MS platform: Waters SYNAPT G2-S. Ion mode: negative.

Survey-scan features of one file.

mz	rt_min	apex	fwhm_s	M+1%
407.849	0.43	5.2e2	20	-
322.914	0.43	3.4e2	16	-
245.895	0.43	1.6e2	20	-
274.886	0.70	1.1e3	15	-
159.030	0.76	2.2e3	12	-
472.781	0.85	2.1e3	17	-
314.876	0.85	1.5e3	17	-
142.051	0.91	2.2e3	25	-
247.838	0.91	1.9e3	12	-
265.057	0.91	1.9e3	12	-
187.072	0.91	1.4e3	17	-
174.041	0.91	1.0e3	20	-
456.807	0.99	2.1e3	17	-
253.919	0.99	1.8e3	17	-
151.887	0.99	1.2e3	20	-
251.903	0.99	1.0e3	17	-
168.890	0.99	9.8e2	17	-
326.941	0.99	9.5e2	32	-
270.828	0.99	7.2e2	20	-
274.038	0.99	6.0e2	17	-
338.988	0.99	4.1e2	15	-
348.924	1.04	2.1e3	17	-
270.109	1.04	2.0e3	17	-
209.929	1.04	9.7e2	17	-
463.103	1.04	9.7e2	24	-
257.983	1.04	6.7e2	17	-
155.951	1.04	5.7e2	15	-
108.021	1.04	5.3e2	32	-
247.848	1.04	2.5e2	23	-
167.035	1.10	1.9e3	17	-
151.026	1.10	1.8e3	20	-
354.932	1.10	1.5e3	15	-
160.062	1.10	1.5e3	15	-
131.083	1.10	1.4e3	20	-
199.941	1.10	1.2e3	20	-
343.027	1.10	1.1e3	24	-
442.004	1.10	1.0e3	17	39
213.002	1.10	9.9e2	15	-
130.051	1.10	7.8e2	25	-
289.936	1.10	4.6e2	20	-
280.988	1.10	4.4e2	17	-
610.075	1.10	3.6e2	15	-
359.097	1.18	2.1e3	13	-
347.946	1.18	1.4e3	20	-
233.012	1.18	1.4e3	17	-
248.968	1.18	1.2e3	20	-
170.046	1.18	8.3e2	37	-
183.066	1.18	4.2e2	17	-
352.114	1.18	2.4e2	17	-
284.088	1.24	9.1e2	25	-
323.019	1.24	6.9e2	20	-
399.018	1.24	5.5e2	12	-
157.014	1.24	4.5e2	23	-
389.065	1.24	3.8e2	32	-
275.851	1.24	3.4e2	23	-
121.030	1.24	3.0e2	25	-
267.096	1.32	2.2e3	16	-
286.104	1.32	1.7e3	16	-
154.062	1.32	1.7e3	21	-
365.048	1.32	1.3e3	23	-
327.084	1.32	1.2e3	16	-
334.103	1.32	5.0e2	23	-
252.948	1.32	4.8e2	17	-
116.072	1.32	3.6e2	36	-
343.066	1.38	1.9e3	28	-
168.078	1.38	1.6e3	16	-
188.093	1.38	1.5e3	13	-
323.038	1.38	8.0e2	20	-
198.041	1.38	7.4e2	20	-
289.086	1.38	3.9e2	28	-
387.054	1.38	3.9e2	16	-
168.029	1.46	1.3e3	35	-
280.994	1.46	1.1e3	12	-
267.072	1.46	1.0e3	32	-
351.033	1.46	7.4e2	23	-
288.053	1.46	5.2e2	20	-
475.044	1.46	5.2e2	32	-
260.877	1.46	5.0e2	20	-
502.049	1.46	4.0e2	33	-
103.040	1.52	1.8e3	20	-
166.014	1.52	1.2e3	20	-
146.025	1.52	5.6e2	36	-
216.920	1.52	5.2e2	20	-
357.069	1.57	2.2e3	20	-
341.049	1.57	1.9e3	15	-
102.056	1.57	1.4e3	12	-
250.039	1.57	1.1e3	28	-
242.067	1.57	9.8e2	36	-
212.055	1.57	3.6e2	25	-
173.093	1.65	2.1e3	28	-
143.035	1.65	1.2e3	48	-
205.071	1.65	7.8e2	21	-
227.054	1.65	4.2e2	25	-
174.956	1.65	4.2e2	23	-
299.034	1.71	1.5e3	37	-
129.019	1.71	1.5e3	33	-
183.041	1.71	1.3e3	17	-
141.019	1.71	1.1e3	25	-
173.045	1.71	6.1e2	33	-
315.001	1.71	3.3e2	16	-
